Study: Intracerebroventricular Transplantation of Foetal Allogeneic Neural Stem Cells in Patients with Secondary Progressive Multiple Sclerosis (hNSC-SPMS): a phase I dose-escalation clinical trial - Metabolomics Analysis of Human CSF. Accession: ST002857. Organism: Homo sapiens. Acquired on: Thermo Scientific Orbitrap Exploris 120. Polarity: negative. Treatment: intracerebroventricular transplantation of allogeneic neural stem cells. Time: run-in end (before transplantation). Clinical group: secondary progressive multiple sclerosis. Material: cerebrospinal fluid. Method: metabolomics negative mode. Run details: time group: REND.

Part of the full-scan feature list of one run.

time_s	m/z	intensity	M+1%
154	112.9550	2.2e5	-
154	614.3585	1.8e5	-
155	285.0653	6.3e5	-
155	803.1065	4.8e5	69
155	931.1309	4.3e5	-
155	297.2436	3.7e5	-
155	930.1329	3.5e5	-
155	103.0401	3.1e5	-
155	441.2628	3.0e5	-
155	312.1721	3.0e5	-
155	112.9993	2.4e5	-
155	87.0088	2.3e5	-
155	103.0036	2.1e5	-
155	215.0330	2.0e5	-
155	309.1742	1.7e5	-
155	596.1022	3.6e5	-
155	213.1860	1.4e6	-
155	869.1657	9.5e5	69
155	676.1078	7.7e5	35
155	595.1019	5.0e5	-
155	896.1853	2.8e5	-
155	894.1564	9.3e5	-
155	587.3391	5.9e5	33
155	701.5940	3.9e5	-
155	375.0244	1.9e5	-
155	93.0204	1.3e5	-
155	945.1823	1.2e5	-
155	163.0399	9.7e4	-
156	519.1035	3.2e5	46
156	932.1305	2.6e5	-
156	956.1512	1.5e5	-
156	721.1466	1.5e5	-
156	461.3484	1.4e5	-
156	367.2155	1.3e5	-
156	92.9280	1.3e5	-
156	135.8948	8.2e4	-
156	425.0709	2.5e5	-
156	709.0556	1.6e5	-
156	720.1499	1.4e5	-
156	426.1867	8.7e4	-
156	224.8035	7.8e4	-
156	223.7982	7.4e4	-
156	445.0848	1.1e6	32
156	513.0876	6.7e5	39
156	537.1321	4.4e5	41
156	387.0608	3.3e5	-
156	929.1327	3.2e5	-
156	166.9937	2.5e5	-
156	934.1278	7.9e4	-
156	282.9950	7.6e4	-
157	655.4218	3.5e5	53
157	577.0852	2.5e5	-
157	659.0271	1.9e5	-
157	248.5817	1.8e5	-
157	660.0269	1.7e5	-
157	785.0535	1.7e5	-
157	424.0739	1.3e5	-
157	372.2938	1.1e5	-
157	357.0503	9.1e4	-
157	306.1964	8.2e4	-
157	647.1098	1.4e6	59
157	372.0646	1.0e6	-
157	616.1047	7.6e5	47
157	389.0766	7.5e5	-
157	895.1547	7.1e5	-
157	357.0138	5.5e5	31
157	600.1098	4.3e5	46
157	674.1286	4.1e5	-
157	553.1091	3.5e5	41
157	805.1047	3.2e5	-
157	315.0579	3.1e5	-
157	167.0201	2.2e5	-
157	723.1078	2.1e5	-
157	507.0854	1.7e5	-
157	786.0538	1.5e5	-
157	293.1793	1.3e5	-
157	147.9465	1.1e5	-
157	318.9799	1.0e5	-
157	898.1536	8.4e4	-
157	958.1509	8.3e4	-
157	722.1473	8.2e4	-
157	467.0528	7.8e4	-
157	750.1293	7.7e4	-
157	826.1432	6.9e4	-
157	373.0627	8.0e5	23
157	789.1445	5.6e5	59
157	449.0435	4.8e5	43
157	748.1342	4.2e5	-
157	277.2174	2.5e5	-
157	581.1040	1.7e5	-
157	525.2012	1.6e5	39
157	377.0037	1.3e5	-
157	391.0732	1.2e5	-
157	571.1116	9.8e4	-
157	545.0620	7.9e4	-
157	861.0747	3.3e5	-
157	863.0730	2.3e5	54
157	792.1430	1.5e5	43
157	723.1449	6.9e4	-
157	114.9362	6.8e4	-
158	391.0195	5.5e5	23
158	676.1079	4.3e5	53
158	595.1017	3.2e5	-
158	653.0845	2.8e5	-
158	467.1233	1.9e5	-
158	535.0986	1.5e5	-
158	527.0558	1.2e5	-
158	509.0644	1.2e5	-
158	433.0121	1.2e5	-
158	451.0225	8.9e4	-
158	731.0472	7.8e4	-
158	671.2678	4.0e5	27
158	649.0531	3.2e5	42
158	613.0758	3.2e5	50
158	327.2330	2.3e5	-
158	681.2965	2.0e5	-
158	753.2262	1.8e5	-
158	93.0206	1.2e5	-
158	676.0717	8.0e4	-
158	146.0347	7.5e4	-
158	65.0145	4.9e5	-
158	537.1143	1.7e5	-
158	157.1234	1.2e5	-
158	118.0159	1.0e5	-
158	392.3173	1.1e5	-
158	535.4129	9.2e4	-
158	84.9512	7.1e4	-
159	367.2618	1.1e6	-
159	166.0404	8.6e5	-
159	862.0754	2.7e5	-
159	417.3221	2.3e5	-
159	569.4970	2.2e5	-
159	321.2048	1.6e5	-
159	749.1339	1.5e5	-
159	786.1090	1.2e5	-
159	316.0748	1.2e5	-
159	786.1448	9.9e4	-
159	731.0851	7.3e4	-
159	291.2001	7.2e4	-
159	674.1284	9.5e5	45
159	298.0464	7.6e5	-
159	315.0578	5.2e5	-
159	657.1387	2.3e5	-
159	635.0547	1.4e5	-
159	387.2752	1.1e5	-
159	652.0504	8.2e4	-
159	612.1332	7.5e4	-
159	391.3060	1.1e6	-
159	537.1323	8.1e5	35
159	366.2685	6.5e5	-
159	597.0811	2.3e5	40
159	329.2882	1.2e5	-
159	809.0442	1.1e5	-
159	526.2026	7.8e4	-
159	727.0842	8.2e5	54
159	752.1062	3.2e5	-
159	446.0846	8.0e4	-
160	375.2753	6.2e5	21
160	513.0877	5.8e5	38
160	477.1110	2.6e5	-
160	368.2654	2.3e5	-
160	351.2307	1.7e5	-
160	540.1070	1.4e5	-
160	133.9917	8.2e4	-
160	463.3278	2.1e5	-
160	147.9589	1.2e5	-
160	299.0809	6.2e5	-
160	753.1041	3.6e5	37
160	101.0244	1.8e5	-
160	534.3542	1.6e5	-
160	179.0350	1.5e5	-
160	581.0496	1.1e5	-
160	467.1235	1.1e5	-
160	221.0668	1.0e5	-
160	282.0698	9.6e4	-
160	121.0156	9.6e4	-
160	110.9758	8.9e4	-
160	215.0328	8.8e4	-
160	261.9847	8.2e4	-
161	623.2057	1.3e6	60
161	659.0272	7.8e5	52
161	299.0988	6.1e5	-
161	521.1371	5.1e5	36
161	375.1139	4.8e5	-
161	593.1769	4.1e5	43
161	88.0040	4.0e5	-
161	127.0013	4.0e5	-
161	221.1214	4.0e5	-
161	119.9470	3.9e5	-
161	785.0538	3.8e5	78
161	275.0544	3.7e5	-
161	94.9807	3.5e5	-
161	143.9915	2.9e5	-
161	348.0748	2.7e5	-
161	317.0371	2.5e5	-
161	163.0401	2.4e5	-
161	129.0557	2.3e5	-
161	749.0769	2.3e5	56
161	408.9977	2.2e5	-
161	130.9573	2.2e5	-
161	118.9695	2.1e5	-
161	128.0353	1.6e5	-
161	354.1049	1.6e5	-
161	612.3871	1.5e5	-
161	132.9543	1.4e5	-
161	156.9123	1.4e5	-
161	146.9660	1.3e5	-
161	172.9579	1.3e5	-
161	136.9912	1.3e5	-
161	825.1426	1.2e5	-
161	585.5286	1.1e5	-
161	393.2960	1.1e5	-
161	885.1115	1.1e5	-
161	549.2897	1.0e5	-
161	199.1703	9.5e4	-
161	654.0885	8.5e4	-
161	160.9374	7.5e4	-
161	586.5318	7.5e4	-
161	454.2736	7.3e4	-
161	426.1861	6.5e4	-
161	347.0758	1.5e6	-
161	118.9269	1.5e6	4
161	731.0665	1.2e6	64
161	391.3148	1.0e6	-
161	227.2016	1.0e6	-
161	374.1168	9.2e5	28
161	468.2900	8.7e5	-
161	349.0728	7.6e5	23
161	281.0702	6.5e5	-
161	315.0930	5.4e5	-
161	149.0608	4.2e5	-
161	283.2643	4.1e5	-
161	392.3094	3.2e5	-
161	469.2831	2.9e5	-
161	390.0761	2.6e5	-
161	103.0401	2.6e5	-
161	326.1877	2.3e5	-
161	171.1391	2.2e5	-
161	121.0295	2.2e5	-
161	277.0514	2.1e5	-
161	240.0772	2.1e5	-
161	112.9993	1.8e5	-
161	403.2886	1.8e5	-
161	161.9136	1.8e5	-
161	156.0014	1.8e5	-
161	410.9954	1.8e5	-
161	93.0207	1.7e5	-
161	241.2173	1.7e5	-
161	253.2173	1.7e5	-
161	281.2487	1.6e5	-
161	171.1027	1.5e5	-
161	613.5596	1.5e5	-
161	156.9909	1.5e5	-
161	449.0977	1.4e5	-
161	595.1016	1.4e5	-
161	433.0420	1.3e5	-
161	509.2611	1.2e5	-
161	323.1894	1.2e5	-
161	669.1203	1.1e5	-
161	173.0455	1.1e5	-
161	159.0663	1.1e5	-
161	223.0823	1.1e5	-
161	217.8539	1.0e5	-
161	383.1566	1.0e5	-
161	594.3754	1.0e5	-
161	656.0689	9.9e4	-
161	129.0193	9.5e4	-
161	89.0421	9.2e4	-
161	266.1513	9.1e4	-
161	846.6222	8.3e4	-
161	705.0973	8.1e4	-
161	597.0988	7.8e4	-
161	309.2048	7.7e4	-
161	283.0668	7.5e4	-
161	99.0088	7.1e4	-
161	859.0909	9.5e5	42
161	857.0929	8.2e5	80
161	165.0194	2.5e5	-
161	340.2033	1.4e5	-
161	886.1103	1.4e5	-
161	557.4969	1.4e5	-
161	377.2994	1.3e5	-
161	433.3170	1.1e5	-
161	408.2687	1.1e5	-
161	71.0139	1.0e5	-
161	551.3630	9.0e4	-
161	285.0651	8.4e4	-
161	569.3288	8.1e4	-
161	157.0870	8.0e4	-
161	179.0562	6.9e4	-
161	431.0871	5.7e5	39
161	389.0764	4.4e5	-
161	463.0589	3.4e5	-
161	589.0864	1.7e5	-
161	884.1119	1.5e5	-
161	591.0827	1.2e5	-
161	168.9894	9.6e4	-
161	83.0251	8.9e4	-
162	300.0256	8.2e5	-
162	524.1119	2.2e5	-
162	315.0579	2.1e5	-
162	579.1248	7.9e4	-
162	167.0201	1.9e5	-
162	349.0552	1.6e5	-
162	649.0899	1.1e5	-
162	256.8464	6.6e4	-
162	717.1051	6.4e5	50
162	789.0353	4.9e5	75
162	431.0326	2.7e5	30
162	390.2949	1.3e5	-
162	677.0920	1.2e5	-
162	655.0682	8.6e4	-
162	651.0866	8.1e4	-
162	68.9958	3.6e5	-
162	523.0793	2.4e5	-
162	126.9359	1.0e5	-
162	291.2002	6.8e4	-
163	522.0831	2.9e5	-
163	521.1002	2.7e5	42
163	649.0523	1.5e5	-
163	672.1486	1.1e5	-
163	571.1115	9.4e4	-
163	194.9059	7.6e4	-
163	613.0759	1.5e5	53
163	876.1601	1.0e5	-
163	365.2465	7.2e4	-
163	147.0187	7.2e4	-
163	896.1836	1.1e6	75
163	952.1256	2.3e5	-
163	446.2424	9.0e4	-
163	807.1575	7.1e4	-
164	463.3277	6.7e5	24
164	351.2307	3.9e5	-
164	439.2832	3.7e5	-
164	953.1234	2.4e5	-
164	646.1311	1.8e5	-
164	657.1019	1.5e5	43
164	353.2276	1.3e5	-
164	135.8948	1.1e5	-
164	955.1220	8.8e4	-
164	449.3119	6.5e4	-
164	557.4971	1.3e6	36
164	309.2047	5.6e5	25
164	635.4745	4.2e5	38
164	701.5940	3.4e5	57
164	323.1895	2.9e5	-
164	785.0535	2.9e5	59
164	303.2329	2.1e5	-
164	285.1604	1.2e5	-
164	653.0887	9.2e4	-
164	149.0095	1.0e6	-
164	951.1244	2.5e5	-
164	689.3251	1.4e5	58
164	93.0205	1.3e5	-
164	167.8367	1.2e5	-
164	151.0065	1.2e5	-
164	388.2985	1.0e5	-
164	158.8709	8.6e4	-
164	611.1509	7.0e4	-
164	833.1894	1.2e6	76
164	520.1035	4.6e5	-
164	645.1304	3.6e5	-
164	412.3433	2.2e5	-
164	685.1153	1.5e5	62
164	884.0823	1.2e5	-
164	403.2887	7.3e4	-
164	807.1351	6.8e4	-
165	373.0627	9.2e5	21
165	301.0233	5.6e5	-
165	242.0560	4.5e5	-
165	727.0851	2.3e5	-
165	609.1538	2.2e5	-
165	739.1027	1.5e5	-
165	89.0421	1.3e5	-
165	247.0439	1.0e5	-
165	372.0647	1.3e6	10
165	300.0256	6.5e5	12
165	389.2928	5.0e5	-
165	599.0605	3.1e5	49
165	725.0868	2.4e5	-
165	726.0875	1.8e5	-
165	613.0757	1.4e5	-
165	317.0723	1.4e5	-
165	797.1262	1.2e5	-
165	505.0514	1.1e5	-
165	883.0819	1.1e5	-
165	729.0851	1.0e5	-
165	669.1749	7.7e4	-
165	535.4130	7.3e4	-
165	527.2534	6.6e4	-
165	930.1333	6.5e4	-
165	149.0095	1.3e6	-
165	519.1036	1.2e6	-
165	298.0464	6.5e5	-
165	878.2161	3.9e5	74
165	660.0767	3.9e5	33
165	647.1276	2.4e5	-
165	241.0391	2.0e5	-
165	243.0534	1.8e5	-
165	419.1513	1.4e5	-
